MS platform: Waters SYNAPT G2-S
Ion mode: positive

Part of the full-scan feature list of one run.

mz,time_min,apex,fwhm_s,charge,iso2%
384.134,2.26,2.8e3,61,-,-
325.126,2.26,2.6e3,32,-,-
205.122,2.26,2.6e3,29,-,-
130.051,2.32,8.8e5,12,-,-
136.076,2.32,1.2e5,17,-,-
129.067,2.32,1.1e5,17,-,-
247.108,2.32,8.6e4,20,-,-
147.077,2.32,6.3e4,17,-,-
243.134,2.32,2.6e4,12,-,-
220.097,2.32,1.9e4,12,-,-
174.055,2.32,9.5e3,25,-,-
340.175,2.32,7.8e3,20,-,-
401.142,2.32,7.0e3,20,1,-
437.141,2.32,2.6e3,25,-,-
118.066,2.40,1.1e5,16,-,-
105.034,2.40,6.2e4,12,-,-
397.110,2.40,2.2e4,12,-,-
467.188,2.40,1.2e4,16,-,-
123.045,2.40,1.1e4,20,-,-
330.191,2.40,9.8e3,17,-,-
241.105,2.40,9.7e3,57,-,-
177.055,2.40,8.0e3,32,-,-
180.065,2.40,6.4e3,29,-,-
219.063,2.40,6.2e3,29,-,-
267.121,2.40,5.6e3,34,-,-
309.131,2.40,4.7e3,29,-,-
309.083,2.40,4.2e3,20,-,-
378.168,2.40,4.1e3,34,-,-
225.124,2.40,3.5e3,37,-,-
315.137,2.40,3.5e3,37,-,-
311.146,2.40,3.1e3,37,-,-
249.112,2.40,2.6e3,66,-,-
130.066,2.46,3.4e4,25,-,-
221.078,2.46,1.1e4,20,-,-
229.105,2.46,9.7e3,17,-,-
425.177,2.46,9.5e3,20,-,-
375.162,2.46,9.5e3,29,-,-
147.044,2.46,8.5e3,20,-,-
196.095,2.46,8.3e3,15,-,-
285.130,2.46,6.3e3,45,-,-
158.061,2.46,5.6e3,41,-,-
326.196,2.46,5.6e3,17,-,-
183.102,2.46,4.8e3,20,-,-
179.107,2.46,4.2e3,20,-,-
165.092,2.46,4.2e3,17,-,-
223.095,2.46,3.9e3,66,-,-
167.107,2.46,3.6e3,29,-,-
373.148,2.46,3.3e3,20,-,-
339.105,2.46,3.1e3,29,-,-
283.115,2.52,5.9e4,29,-,-
292.157,2.52,3.0e4,12,-,-
323.074,2.52,1.4e4,34,-,-
350.086,2.52,7.7e3,24,-,-
199.021,2.52,6.8e3,53,-,-
316.212,2.52,6.3e3,15,-,-
318.227,2.52,3.1e3,15,-,-
469.204,2.52,2.8e3,32,-,-
302.196,2.60,4.5e4,17,1,-
239.089,2.60,1.4e4,17,-,-
367.136,2.60,1.1e4,17,-,-
146.061,2.60,9.1e3,17,-,-
132.103,2.60,8.6e3,17,-,-
266.101,2.60,8.6e3,37,-,-
263.089,2.60,4.8e3,17,-,-
191.106,2.60,4.2e3,17,-,-
369.152,2.66,1.0e5,17,-,-
225.110,2.66,3.1e4,24,-,-
130.050,2.66,2.1e4,17,-,-
135.044,2.66,8.0e3,20,-,-
260.186,2.66,7.6e3,12,-,-
193.121,2.66,4.8e3,17,-,-
269.136,2.66,4.5e3,24,-,-
211.144,2.66,4.4e3,25,-,-
135.117,2.66,3.6e3,45,-,-
107.086,2.66,2.6e3,17,-,-
319.127,2.74,2.8e4,25,-,-
294.170,2.74,1.5e4,29,-,-
328.212,2.74,1.3e4,25,1,-
297.144,2.74,9.2e3,32,-,-
479.119,2.74,8.9e3,25,-,-
387.126,2.74,4.3e3,21,-,-
306.169,2.74,3.4e3,25,-,-
237.073,2.80,5.8e4,20,-,-
235.169,2.80,4.1e4,17,-,-
374.084,2.80,3.5e4,17,-,-
130.066,2.80,3.3e4,17,-,-
383.131,2.80,1.6e4,57,-,-
451.193,2.80,1.5e4,17,1,-
176.071,2.80,1.5e4,24,-,-
177.128,2.80,1.2e4,17,-,-
429.211,2.80,9.6e3,12,1,-
307.079,2.80,8.2e3,32,-,-
149.097,2.80,5.3e3,49,-,-
133.065,2.80,5.2e3,17,-,-
105.070,2.80,4.8e3,17,-,-
207.101,2.80,4.6e3,69,-,-
163.007,2.80,3.7e3,25,-,-
179.071,2.80,3.4e3,24,-,-
207.138,2.80,2.9e3,37,-,-
217.159,2.80,2.9e3,17,-,-
